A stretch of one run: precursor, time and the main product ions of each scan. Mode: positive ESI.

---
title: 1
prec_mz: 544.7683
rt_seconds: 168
peak_list:
  535.7651: 100
  544.7671: 73
  536.2620: 40
  536.7595: 25
  534.7526: 19
  457.2103: 17
  458.2068: 10
  170.0614: 10
  419.7262: 10
  542.5231: 10
  541.2300: 9
  536.9545: 9
  440.3407: 9
  81.0301: 8
  522.2398: 8
  430.0857: 8
  340.0873: 8
  470.7628: 8
  536.6313: 8
  543.1418: 8
  206.0706: 7
  351.1334: 7

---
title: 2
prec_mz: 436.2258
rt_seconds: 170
peak_list:
  436.2313: 100
  348.1184: 37
  263.0714: 28
  146.0369: 24
  349.1298: 15
  434.1623: 14
  265.0868: 13
  419.1973: 13
  110.0706: 13
  163.1119: 11
  391.9542: 11
  420.1324: 11
  316.1524: 11
  358.0022: 11
  86.0982: 10
  91.0368: 10
  149.0980: 10
  203.0954: 10
  207.0678: 10
  223.1137: 10
  243.0825: 10
  293.1505: 10

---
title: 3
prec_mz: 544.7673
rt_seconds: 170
peak_list:
  535.7620: 100
  536.2632: 69
  536.7679: 20
  536.6723: 10
  326.1072: 8
  430.3337: 7
  130.0627: 7
  270.1323: 7
  279.1425: 7
  535.6650: 6
  412.0219: 5
  431.3333: 5
  163.0664: 5
  537.2679: 5
  127.0483: 5
  494.7383: 5
  543.2068: 5
  452.0877: 5
  536.8843: 5
  206.0783: 4
  537.7741: 4
  285.8094: 4

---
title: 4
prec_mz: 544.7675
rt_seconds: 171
peak_list:
  535.7616: 100
  536.2705: 51
  536.7744: 27
  537.2713: 15
  279.1323: 13
  534.7576: 11
  535.7060: 9
  535.2927: 7
  128.0718: 6
  317.0640: 6
  133.0503: 6
  537.2234: 6
  544.7651: 6
  359.0967: 6
  449.3438: 5
  535.6179: 5
  119.0861: 5
  530.9564: 5
  213.0755: 5
  116.0476: 5
  267.2756: 5
  444.0128: 5

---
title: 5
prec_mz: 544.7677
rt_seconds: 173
peak_list:
  544.7688: 100
  535.7629: 55
  536.2635: 39
  457.2117: 13
  229.1540: 8
  145.0526: 8
  255.2139: 7
  430.3328: 6
  536.7601: 6
  457.6956: 6
  448.3405: 6
  499.2302: 5
  535.6954: 5
  457.0331: 5
  163.0622: 5
  465.2133: 5
  538.1957: 5
  279.1314: 4
  457.7266: 4
  542.3193: 4
  482.0581: 4
  149.1369: 4

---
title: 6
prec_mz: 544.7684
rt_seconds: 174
peak_list:
  544.7659: 100
  535.7622: 36
  536.2591: 31
  457.2051: 13
  537.2148: 9
  279.1354: 8
  536.7658: 7
  161.1313: 7
  229.1505: 7
  527.2468: 6
  537.2680: 6
  163.0630: 6
  479.1360: 6
  527.7449: 5
  449.3443: 5
  337.0880: 5
  528.2729: 5
  115.0427: 4
  145.0514: 4
  471.8712: 4
  179.1145: 4
  204.0433: 4

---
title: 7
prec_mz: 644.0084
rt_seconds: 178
peak_list:
  644.0089: 100
  520.9611: 16
  577.1959: 13
  279.9806: 12
  633.0989: 12
  638.2706: 12
  602.5141: 11
  449.2404: 11
  487.0901: 10
  136.0571: 10
  263.1406: 10
  544.4476: 10
  631.9422: 10
  636.7751: 10
  641.8190: 10
  126.0490: 9
  204.1237: 9
  469.4818: 9
  525.7478: 9
  168.0786: 9
  180.1034: 9
  542.9036: 9

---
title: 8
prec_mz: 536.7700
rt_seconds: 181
peak_list:
  527.7635: 100
  528.2687: 70
  528.7688: 14
  112.0744: 11
  507.1931: 9
  365.0703: 9
  534.3228: 9
  431.1280: 8
  430.5209: 8
  163.0642: 7
  426.7900: 7
  464.5477: 7
  335.6612: 7
  348.3798: 7
  195.0937: 6
  228.1340: 6
  407.0804: 6
  458.0954: 6
  526.2270: 6
  251.1036: 6
  422.2411: 6
  502.2429: 6

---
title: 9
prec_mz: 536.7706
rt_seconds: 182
peak_list:
  527.7684: 100
  528.2701: 86
  528.7731: 11
  410.0803: 9
  467.7513: 8
  530.2816: 8
  521.8669: 8
  535.2614: 7
  528.8668: 7
  515.1019: 6
  143.0367: 6
  414.3288: 6
  299.1202: 6
  358.0903: 6
  519.2784: 6
  302.1033: 6
  358.2176: 6
  388.8922: 6
  446.0770: 6
  529.2612: 6
  504.9857: 6
  119.0515: 5

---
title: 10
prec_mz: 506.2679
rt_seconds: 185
peak_list:
  506.2628: 100
  263.1452: 11
  415.0070: 8
  203.0756: 7
  143.0870: 7
  417.0853: 7
  485.2653: 7
  295.1634: 6
  461.1683: 6
  189.0102: 6
  234.1588: 6
  101.0732: 6
  189.0677: 5
  269.1262: 5
  466.2643: 5
  333.0933: 5
  358.7678: 5
  256.0510: 5
  350.1398: 5
  372.3897: 5
  378.2159: 5
  474.7108: 5

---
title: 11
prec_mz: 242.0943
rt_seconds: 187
peak_list:
  242.0949: 100
  137.0594: 15
  179.0010: 8
  160.9949: 7
  169.0201: 6
  197.0116: 6
  205.0899: 5
  187.0715: 5
  215.0251: 4
  182.0695: 4
  213.0427: 4
  220.1357: 4
  113.0935: 4
  122.0327: 4
  195.0350: 4
  228.0299: 4
  138.0229: 4
  100.0746: 4
  170.0670: 3
  210.0659: 3
  220.0445: 3
  229.0820: 3

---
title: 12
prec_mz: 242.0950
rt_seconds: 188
peak_list:
  242.0945: 100
  179.0013: 13
  137.0574: 10
  210.0188: 10
  113.0854: 10
  197.0090: 10
  215.0251: 9
  156.0792: 9
  222.0867: 8
  180.0050: 7
  84.0772: 7
  163.0628: 7
  181.0119: 7
  208.9443: 6
  210.1517: 6
  205.0911: 6
  150.0711: 6
  192.0753: 6
  221.0846: 6
  235.0874: 6
  192.0098: 6
  214.0676: 6

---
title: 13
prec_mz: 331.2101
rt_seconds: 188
peak_list:
  331.2081: 100
  329.1896: 10
  149.0615: 10
  285.1118: 5
  150.0661: 5
  163.0422: 4
  301.6961: 4
  263.0787: 4
  225.1598: 4
  98.9005: 4
  311.0718: 4
  236.1038: 4
  257.1060: 4
  294.0153: 4
  80.8839: 3
  124.0751: 3
  249.1665: 3
  172.1034: 3
  305.2159: 3
  322.7104: 3
  324.0970: 3
  97.9950: 3

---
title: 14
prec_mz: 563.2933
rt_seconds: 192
peak_list:
  535.7624: 100
  536.2673: 45
  526.7560: 26
  457.2061: 20
  527.2668: 15
  163.0615: 14
  457.7058: 11
  145.0487: 10
  512.2460: 10
  536.7630: 9
  556.7599: 7
  161.1302: 7
  479.1399: 6
  518.2435: 6
  557.2680: 6
  85.0317: 6
  118.0876: 5
  295.1034: 5
  485.2140: 5
  325.1013: 5
  255.2194: 5
  490.3499: 5

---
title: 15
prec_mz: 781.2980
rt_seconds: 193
peak_list:
  781.2979: 100
  120.0803: 15
  520.2055: 13
  152.0907: 11
  329.0833: 10
  763.2864: 10
  285.1018: 10
  386.1135: 10
  577.1520: 10
  177.1102: 10
  397.1181: 9
  549.2176: 9
  764.2863: 9
  255.0446: 9
  729.5757: 9
  282.0636: 9
  634.2233: 8
  754.0233: 8
  187.1463: 8
  390.1403: 8
  715.5805: 8
  131.0835: 8

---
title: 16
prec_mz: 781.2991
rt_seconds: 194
peak_list:
  781.2994: 100
  120.0815: 19
  329.0886: 19
  666.2798: 17
  730.6131: 12
  465.3413: 12
  546.7031: 12
  764.2759: 11
  360.1384: 11
  763.2978: 11
  122.0309: 11
  240.0465: 11
  487.1617: 11
  194.0948: 10
  255.1235: 10
  423.1979: 10
  180.0144: 10
  216.0834: 9
  517.1728: 9
  634.2328: 9
  223.1422: 9
  430.1335: 9

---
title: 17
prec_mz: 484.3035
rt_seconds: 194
peak_list:
  484.2995: 100
  438.2941: 21
  482.2845: 19
  466.2846: 17
  156.0739: 15
  439.3015: 14
  312.2240: 12
  229.1302: 11
  327.1342: 11
  383.3224: 10
  280.2006: 10
  263.1368: 9
  359.0776: 9
  416.1332: 9
  186.9714: 9
  410.1398: 9
  136.0768: 8
  173.1352: 8
  298.0324: 8
  326.9589: 8
  337.2012: 8
  349.0565: 8

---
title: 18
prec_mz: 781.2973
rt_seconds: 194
peak_list:
  781.2933: 100
  120.0817: 17
  764.2914: 17
  763.3069: 14
  694.2581: 12
  636.2347: 9
  430.1255: 8
  656.5472: 8
  299.0845: 8
  311.0750: 8
  431.1445: 7
  554.5793: 7
  616.2789: 7
  650.1349: 7
  779.3324: 7
  502.1515: 7
  264.0899: 7
  691.3400: 7
  130.0503: 6
  211.1284: 6
  514.0758: 6
  601.0773: 6

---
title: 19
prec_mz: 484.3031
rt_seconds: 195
peak_list:
  484.3008: 100
  156.0786: 14
  438.2945: 11
  372.0598: 9
  467.3021: 8
  121.0636: 6
  110.0680: 6
  429.0841: 5
  482.2673: 5
  136.0781: 5
  418.1080: 5
  219.0171: 5
  270.9483: 5
  177.1241: 5
  439.2986: 5
  359.2504: 4
  384.1419: 4
  481.2319: 4
  121.0865: 4
  131.0452: 4
  412.9965: 4
  482.3069: 4

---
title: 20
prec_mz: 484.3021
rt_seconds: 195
peak_list:
  484.3021: 100
  378.1466: 12
  337.1015: 8
  466.3029: 7
  438.2895: 6
  482.2840: 6
  156.0785: 5
  439.2943: 5
  110.0716: 4
  436.0152: 4
  451.2301: 4
  380.1711: 4
  243.0820: 4
  169.0952: 4
  228.0252: 3
  481.2420: 3
  161.1291: 3
  211.0877: 3
  422.0905: 3
  478.2508: 3
  414.0294: 3
  464.2811: 3

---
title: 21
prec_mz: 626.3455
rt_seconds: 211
peak_list:
  623.0333: 100
  624.0345: 38
  289.9510: 13
  247.9315: 12
  287.9452: 12
  373.9690: 11
  622.0302: 11
  479.0056: 10
  274.9308: 10
  291.9267: 10
  626.3440: 10
  343.1450: 10
  245.9420: 9
  475.9754: 9
  559.0143: 9
  541.0192: 8
  337.0768: 8
  257.9312: 8
  125.9946: 8
  480.0431: 8
  494.4785: 8
  558.0393: 8

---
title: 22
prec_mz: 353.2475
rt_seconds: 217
peak_list:
  353.2523: 100
  335.2337: 21
  183.1174: 15
  134.0901: 13
  136.0831: 13
  121.0986: 13
  197.1667: 13
  223.1464: 12
  351.2126: 12
  316.9633: 12
  97.0304: 12
  225.1664: 11
  211.1465: 11
  235.1481: 11
  124.0751: 10
  176.0882: 10
  199.0046: 10
  327.2220: 10
  180.1024: 10
  331.2165: 10
  349.3797: 10
  119.0256: 9

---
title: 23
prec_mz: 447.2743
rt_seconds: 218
peak_list:
  447.2715: 100
  445.3025: 14
  430.3289: 11
  431.2395: 11
  248.0716: 11
  317.0847: 9
  366.1657: 9
  412.6996: 9
  274.1779: 9
  120.0762: 8
  336.6516: 8
  166.0877: 8
  211.0331: 8
  293.2218: 8
  226.1817: 7
  287.0958: 7
  378.2026: 7
  368.2086: 7
  119.0870: 7
  206.1219: 7
  294.9456: 7
  358.0013: 7

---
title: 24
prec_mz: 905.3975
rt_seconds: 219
peak_list:
  905.3981: 100
  598.2172: 5
  733.0390: 4
  475.1711: 4
  561.2025: 4
  889.5436: 4
  570.9536: 4
  268.1732: 4
  585.6019: 4
  682.7278: 4
  695.1685: 4
  525.7687: 4
  688.9910: 4
  744.2790: 4
  735.4835: 3
  147.0487: 3
  259.1198: 3
  733.1592: 3
  883.4122: 3
  903.4069: 3
  540.2834: 3
  597.2084: 3

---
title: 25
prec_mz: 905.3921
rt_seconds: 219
peak_list:
  905.3965: 100
  597.2152: 5
  612.2481: 3
  639.2352: 3
  568.3916: 3
  156.0874: 3
  678.2292: 3
  785.0694: 3
  350.1615: 2
  591.3066: 2
  902.3445: 2
  140.0696: 2
  903.4277: 2
  530.6188: 2
  802.8100: 2
  889.4911: 2
  133.1025: 2
  406.1369: 2
  303.1320: 2
  642.2536: 2
  695.2278: 2
  312.1467: 2

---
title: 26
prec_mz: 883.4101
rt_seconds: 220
peak_list:
  323.0914: 100
  439.1891: 30
  883.4141: 22
  617.2512: 20
  422.1696: 19
  201.0586: 17
  618.2618: 16
  137.0577: 14
  298.1034: 11
  291.0697: 11
  324.0969: 10
  315.1286: 10
  439.1429: 10
  323.0327: 9
  528.5357: 9
  589.2632: 9
  421.1866: 9
  573.2693: 8
  256.0690: 8
  721.3150: 8
  795.2575: 8
  608.5623: 7

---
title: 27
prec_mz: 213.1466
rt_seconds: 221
peak_list:
  213.1467: 100
  143.9996: 18
  195.1430: 11
  162.1901: 10
  190.0680: 8
  180.9627: 8
  84.9604: 7
  174.0433: 6
  202.1016: 6
  95.0859: 6
  139.0982: 6
  133.0979: 6
  153.0933: 6
  106.9185: 5
  149.9416: 5

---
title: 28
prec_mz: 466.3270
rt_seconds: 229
peak_list:
  466.3280: 100
  110.0740: 13
  464.2335: 8
  157.0746: 8
  344.1714: 8
  411.1836: 8
  411.2818: 7
  197.0701: 6
  233.0738: 6
  197.1173: 6
  381.1907: 6
  422.3054: 6
  433.3257: 6
  253.1611: 6
  401.1853: 6
  421.0398: 6
  263.1355: 6
  371.1217: 6
  448.2005: 6
  116.0108: 5
  154.0857: 5
  156.0835: 5

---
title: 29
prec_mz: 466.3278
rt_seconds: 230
peak_list:
  466.3245: 100
  154.0964: 27
  156.0753: 23
  410.2494: 18
  410.2029: 14
  159.0942: 14
  357.0082: 14
  107.0895: 13
  463.3125: 13
  206.7821: 12
  189.1124: 12
  126.0386: 12
  407.2832: 11
  452.2723: 11
  117.0887: 10
  295.2334: 10
  293.9833: 10
  124.0820: 9
  140.0730: 9
  189.0768: 9
  217.1464: 9
  299.3596: 9

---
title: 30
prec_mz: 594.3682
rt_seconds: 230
peak_list:
  343.1653: 100
  591.3181: 52
  592.3210: 27
  344.1691: 23
  225.1382: 6
  466.2312: 5
  467.2387: 5
  211.1257: 4

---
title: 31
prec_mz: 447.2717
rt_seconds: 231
peak_list:
  447.2773: 100
  166.0887: 12
  325.0905: 11
  291.1917: 9
  430.2224: 8
  297.7285: 8
  384.2194: 8
  177.0547: 7
  204.1165: 7
  251.1160: 6
  117.0885: 6
  133.0849: 6
  245.1232: 6
  414.2159: 5
  105.0703: 5
  419.1879: 5
  99.0425: 5
  133.0332: 5
  155.0967: 5
  246.0157: 5
  284.0912: 5
  118.0866: 5

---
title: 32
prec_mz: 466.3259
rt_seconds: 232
peak_list:
  466.3292: 100
  133.0868: 14
  89.0599: 14
  424.3164: 11
  413.3044: 10
  221.1420: 9
  255.2109: 9
  449.3370: 9
  464.2950: 8
  285.1631: 8
  156.0779: 7
  426.0892: 7
  277.2110: 7
  353.2655: 7
  385.2795: 7
  393.2384: 7
  310.0771: 7
  385.0911: 7
  168.1106: 6
  279.1651: 6
  403.0017: 6
  135.0830: 6

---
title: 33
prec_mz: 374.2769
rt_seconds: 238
peak_list:
  355.2619: 100
  356.2680: 26
  374.2771: 14
  245.1550: 6
  199.1492: 5
  147.1204: 5
  227.1831: 5
  183.1168: 5
  207.1409: 5
  357.2755: 5
  159.1178: 4
  119.0869: 4
  81.0705: 4
  213.1618: 4
  229.1584: 4
  121.1015: 4

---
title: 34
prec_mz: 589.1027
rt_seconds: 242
peak_list:
  343.1674: 100
  89.0595: 22
  177.1148: 20
  344.1692: 18
  133.0844: 18
  155.1023: 9
  146.0950: 9
  221.1405: 8
  466.2350: 8
  464.2204: 6
  587.2875: 6
  199.1316: 5
  80.0549: 5
  413.2439: 5
  87.0446: 5
  467.2459: 4
  345.1713: 4
  301.1585: 4

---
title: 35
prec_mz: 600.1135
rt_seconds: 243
peak_list:
  133.0851: 100
  89.0609: 95
  177.1125: 58
  146.0952: 35
  299.1393: 30
  265.1695: 21
  144.0772: 18
  168.1074: 16
  80.0545: 16
  254.1422: 16
  221.1353: 15
  176.9924: 15
  519.3383: 15
  223.1247: 14
  415.2566: 14
  167.0965: 13
  286.1772: 12
  199.1290: 12
  529.2145: 12
  585.2701: 12
  272.9949: 12
  391.9927: 12

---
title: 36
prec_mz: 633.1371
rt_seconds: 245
peak_list:
  133.0869: 100
  89.0604: 82
  177.1118: 55
  221.1408: 41
  111.0736: 30
  80.0547: 30
  155.1018: 27
  124.0820: 22
  190.1146: 21
  265.1697: 17
  146.0943: 17
  328.2085: 17
  210.1187: 16
  168.1094: 16
  199.1244: 16
  232.1294: 15
  144.0765: 14
  171.1199: 14
  156.1045: 13
  134.0910: 13
  117.0932: 12
  435.1593: 11

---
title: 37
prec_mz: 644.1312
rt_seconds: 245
peak_list:
  133.0865: 100
  89.0592: 99
  177.1142: 66
  221.1368: 49
  155.0996: 31
  124.0807: 30
  102.0684: 29
  146.0951: 26
  166.0904: 24
  87.0471: 23
  199.1259: 22
  243.1519: 22
  254.1429: 21
  134.0865: 16
  131.0712: 15
  144.0771: 15
  347.1472: 14
  80.0538: 14
  642.6075: 14
  642.3613: 14
  232.1296: 12
  228.9296: 12

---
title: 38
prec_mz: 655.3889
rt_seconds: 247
peak_list:
  133.0861: 100
  177.1124: 48
  89.0591: 42
  102.0662: 26
  221.1379: 21
  265.1671: 15
  146.0944: 11
  80.0548: 11
  210.1135: 10
  155.0883: 9
  178.1109: 9
  188.1092: 8
  124.0827: 8
  234.1419: 8
  251.0860: 8
  134.0895: 7
  228.7982: 7
  144.0798: 7
  257.1262: 7
  516.1238: 7
  199.1196: 7
  271.1655: 7

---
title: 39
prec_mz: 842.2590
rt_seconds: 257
peak_list:
  133.0862: 100
  177.1114: 63
  89.0597: 49
  221.1405: 28
  265.1683: 26
  124.0811: 17
  155.0978: 16
  199.1252: 15
  243.1535: 15
  87.0456: 14
  175.0941: 14
  287.1778: 13
  146.0955: 12
  117.0896: 11
  309.1963: 11
  190.1154: 10
  178.1167: 9
  239.1449: 9
  353.2184: 8
  131.0702: 8
  161.1155: 8
  371.2304: 7

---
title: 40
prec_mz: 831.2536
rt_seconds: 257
peak_list:
  133.0864: 100
  177.1118: 85
  89.0584: 78
  243.1528: 44
  199.1266: 37
  146.0948: 34
  309.1876: 31
  87.0446: 30
  221.1375: 25
  829.7363: 20
  90.0614: 20
  102.0684: 17
  124.0820: 16
  190.1224: 16
  164.1038: 15
  287.1775: 14
  155.0986: 14
  175.0953: 13
  371.2283: 12
  143.8506: 12
  375.7189: 12
  522.6105: 12

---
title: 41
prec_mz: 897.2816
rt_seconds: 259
peak_list:
  133.0847: 100
  89.0584: 75
  177.1098: 45
  124.0784: 37
  331.2027: 27
  265.1617: 24
  243.1482: 24
  168.1079: 23
  87.0438: 22
  117.0897: 22
  256.1589: 22
  221.1403: 18
  190.1175: 16
  199.1257: 16
  895.7556: 16
  175.0893: 15
  895.0429: 14
  113.0642: 13
  287.1809: 13
  80.0575: 13
  234.1493: 12
  146.0942: 12

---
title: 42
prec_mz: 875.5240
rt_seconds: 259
peak_list:
  133.0855: 100
  89.0591: 49
  177.1109: 36
  221.1349: 35
  102.0680: 21
  87.0425: 17
  199.1222: 15
  80.0551: 15
  146.0907: 13
  243.1459: 12
  134.0885: 12
  179.1249: 12
  117.0911: 11
  168.1122: 11
  873.7457: 11
  731.2071: 10
  124.0757: 10
  166.0852: 10
  234.1422: 9
  175.0953: 9
  207.7841: 9
  298.6758: 9

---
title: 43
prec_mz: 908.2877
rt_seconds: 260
peak_list:
  133.0848: 100
  177.1115: 77
  89.0584: 73
  221.1360: 49
  117.0901: 31
  265.1623: 30
  102.0662: 23
  199.1219: 17
  80.0525: 15
  190.1218: 13
  168.1048: 13
  124.0788: 13
  87.0453: 12
  131.0687: 12
  309.1855: 12
  161.1171: 11
  155.1003: 11
  166.0939: 10
  287.1746: 10
  113.0589: 10
  529.3235: 10
  604.8378: 10

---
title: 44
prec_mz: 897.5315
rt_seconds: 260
peak_list:
  133.0830: 100
  89.0582: 76
  177.1144: 33
  221.1307: 31
  146.0929: 26
  87.0421: 22
  265.1617: 22
  124.0769: 22
  353.2104: 17
  117.0886: 15
  131.0696: 15
  494.3055: 14
  178.1155: 14
  276.1549: 13
  781.9518: 13
  191.1772: 12
  538.1363: 12
  171.1038: 12
  626.1345: 12
  433.7816: 12
  833.2066: 12
  203.1061: 11

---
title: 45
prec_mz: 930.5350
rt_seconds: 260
peak_list:
  89.0586: 100
  133.0842: 95
  177.1092: 69
  929.0254: 61
  930.5367: 39
  221.1344: 37
  199.1222: 33
  87.0418: 30
  175.0938: 30
  265.1651: 30
  124.0799: 28
  155.0998: 25
  928.3016: 21
  927.5073: 19
  927.7977: 18
  214.1336: 17
  234.1426: 17
  643.7291: 16
  161.1177: 16
  397.2350: 15
  131.0720: 15
  928.7935: 14

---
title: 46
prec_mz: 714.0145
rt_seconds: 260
peak_list:
  89.0582: 100
  133.0842: 89
  177.1086: 74
  124.0811: 37
  221.1369: 28
  87.0424: 27
  199.1241: 25
  155.0969: 25
  190.1156: 23
  146.0909: 20
  166.0884: 19
  168.1076: 18
  102.0657: 16
  80.0521: 16
  175.0963: 14
  243.1459: 13
  144.0750: 12
  90.0618: 10
  161.1153: 10
  263.1328: 9
  265.1435: 9
  131.0686: 8

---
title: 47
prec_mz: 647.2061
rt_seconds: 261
peak_list:
  89.0582: 100
  133.0835: 88
  177.1088: 55
  102.0661: 33
  124.0786: 32
  166.0875: 30
  188.1003: 30
  146.0923: 26
  144.0742: 23
  221.1344: 22
  80.0532: 20
  210.1130: 19
  232.1230: 17
  87.0418: 16
  117.0885: 14
  155.0979: 13
  168.1052: 12
  265.1581: 10
  276.1482: 10
  190.1165: 10
  254.1399: 9
  199.1215: 9

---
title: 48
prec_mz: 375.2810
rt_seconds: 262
peak_list:
  357.2739: 100
  373.2744: 29
  358.2691: 25
  355.2621: 24
  373.1898: 19
  254.1950: 16
  146.1051: 14
  275.1927: 13
  335.0464: 12
  147.1141: 12
  195.1304: 12
  159.1101: 11
  303.1430: 11
  356.2551: 11
  98.0646: 10
  230.9441: 10
  189.1230: 10
  113.1308: 10
  143.1003: 10
  215.1577: 10
  187.1505: 9
  297.1695: 9

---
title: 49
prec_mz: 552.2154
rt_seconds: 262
peak_list:
  133.0831: 100
  89.0575: 96
  529.1996: 71
  177.1079: 57
  102.0656: 46
  155.0958: 38
  146.0900: 34
  511.1928: 33
  413.2266: 33
  124.0771: 31
  80.0520: 26
  431.2330: 21
  221.1329: 21
  168.1020: 17
  493.1798: 17
  395.2142: 17
  199.1205: 16
  530.2025: 16
  414.2291: 16
  190.1142: 12
  87.0425: 11
  144.0751: 10

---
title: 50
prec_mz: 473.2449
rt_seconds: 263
peak_list:
  357.2702: 100
  358.2725: 24
  375.2799: 12
  135.1143: 12
  215.1709: 9
  133.0807: 8
  376.2877: 8
  163.1450: 6
  207.1315: 6
  161.1212: 5
  195.1344: 5
  102.0689: 5
  359.2797: 5
  275.1964: 5
  339.2626: 5
  89.0572: 4
  196.1365: 4

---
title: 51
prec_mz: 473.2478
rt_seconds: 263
peak_list:
  357.2714: 100
  358.2755: 33
  375.2799: 19
  149.1295: 12
  247.1652: 7
  189.1632: 5
  195.1329: 5
  289.2105: 5
  163.1444: 5
  221.1519: 5
  357.1674: 4

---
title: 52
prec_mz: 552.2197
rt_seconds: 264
peak_list:
  529.2056: 100
  413.2277: 39
  511.1953: 39
  133.0834: 28
  431.2388: 28
  530.2081: 27
  493.1841: 21
  395.2206: 19
  89.0576: 18
  102.0660: 16
  414.2299: 12
  531.2014: 9
  494.1899: 8
  155.0992: 8
  177.1068: 8
  512.1988: 7
  221.1309: 7
  432.2423: 7
  87.0422: 7
  124.0788: 7
  146.0908: 7
  449.2506: 6

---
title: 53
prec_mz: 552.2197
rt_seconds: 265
peak_list:
  529.2056: 100
  413.2287: 48
  530.2098: 30
  511.1953: 26
  395.2209: 24
  431.2385: 19
  133.0854: 15
  531.2062: 13
  493.1874: 13
  89.0577: 13
  124.0801: 12
  414.2351: 12
  512.1967: 12
  80.0539: 10
  552.2256: 9
  146.0927: 8
  177.1084: 7
  166.0865: 7
  102.0672: 6
  494.1893: 6
  396.2182: 5
  530.1569: 5

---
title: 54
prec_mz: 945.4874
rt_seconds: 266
peak_list:
  357.2728: 100
  358.2772: 31
  575.2473: 13
  275.1933: 6
  359.2856: 6
  195.1324: 4
  357.2020: 4
  247.1685: 4

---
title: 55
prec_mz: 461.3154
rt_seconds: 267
peak_list:
  461.3156: 100
  297.0136: 6
  230.1413: 4
  228.8945: 4
  459.2659: 4
  221.0507: 4
  357.2540: 4
  443.1815: 4
  294.1622: 4
  409.1274: 4
  130.0528: 4
  162.1010: 4
  300.1393: 4
  278.1417: 3
  143.0707: 3
  351.1413: 3
  458.3028: 3
  297.2246: 3
  458.8127: 3
  459.2199: 3
  432.9877: 3
  355.1852: 3

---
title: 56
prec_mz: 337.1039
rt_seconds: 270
peak_list:
  337.0989: 100
  203.1053: 15
  319.1860: 14
  165.0909: 13
  301.1787: 9
  283.1704: 6
  331.2143: 6
  275.0828: 5
  173.0969: 4
  325.1082: 4
  149.1023: 4
  180.0975: 4
  117.9943: 3
  311.0966: 3
  333.0858: 3
  107.0830: 3
  135.1151: 3
  189.0886: 3
  204.0887: 3
  239.0951: 3
  239.1512: 3
  151.0718: 3

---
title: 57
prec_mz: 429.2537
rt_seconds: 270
peak_list:
  429.2548: 100
  140.0662: 6
  331.1664: 5
  215.0575: 5
  397.1842: 4
  170.0942: 3
  205.1504: 3
  386.0464: 3
  278.0711: 3
  128.9827: 3
  135.1164: 3
  226.1076: 3
  254.1932: 3
  298.0687: 3
  177.0508: 2
  373.2692: 2
  212.2039: 2
  327.0973: 2
  365.2822: 2
  97.1015: 2
  195.0334: 2
  255.2086: 2

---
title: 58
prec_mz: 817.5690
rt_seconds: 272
peak_list:
  355.2581: 100
  373.2678: 58
  356.2615: 26
  817.5692: 18
  374.2717: 15
  799.5585: 5
  391.2778: 5
  245.1507: 4

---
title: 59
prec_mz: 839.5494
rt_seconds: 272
peak_list:
  431.2696: 100
  432.2743: 27
  839.5500: 23
  355.2582: 10
  449.2809: 7
  356.2612: 7
  433.2763: 4

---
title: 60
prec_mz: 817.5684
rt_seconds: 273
peak_list:
  355.2582: 100
  373.2677: 59
  817.5707: 26
  356.2612: 25
  374.2723: 17
  799.5598: 8
  391.2793: 5
  337.2458: 5
  245.1497: 4

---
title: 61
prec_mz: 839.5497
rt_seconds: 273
peak_list:
  431.2694: 100
  432.2729: 30
  839.5491: 22
  355.2572: 10
  356.2626: 9
  449.2791: 6
  433.2755: 4

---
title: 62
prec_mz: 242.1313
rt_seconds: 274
peak_list:
  233.1252: 100
  224.1243: 49
  242.1320: 31
  215.1168: 22
  229.0742: 15
  117.1319: 13
  203.0562: 12
  150.0625: 11
  181.0728: 11
  210.1000: 11
  119.0898: 10
  145.0932: 10
  156.0607: 10
  176.0815: 10
  152.9530: 9
  95.0839: 9
  170.0473: 9
  184.1187: 8
  161.0680: 8
  177.0112: 8
  85.0815: 8
  190.0867: 8

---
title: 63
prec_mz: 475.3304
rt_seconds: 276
peak_list:
  475.3325: 100
  203.0941: 11
  263.0449: 10
  312.1815: 9
  433.1032: 9
  246.1524: 9
  98.9667: 8
  171.1188: 8
  182.0755: 8
  473.2607: 8
  291.1486: 8
  433.7171: 8
  237.9498: 8
  439.9997: 8
  163.1525: 8
  302.2203: 7
  313.1958: 7
  473.3253: 7
  286.2100: 7
  211.1095: 7
  310.1838: 7
  134.0936: 7

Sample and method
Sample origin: Homo sapiens
MS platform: impact
Run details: clinical group: healthy; method: C18 reverse phase, ESI positive, Maxis Impact HD; time: day 18; extract: ethanol-water (9:1); material: feces
Study: Malawi Legume Study
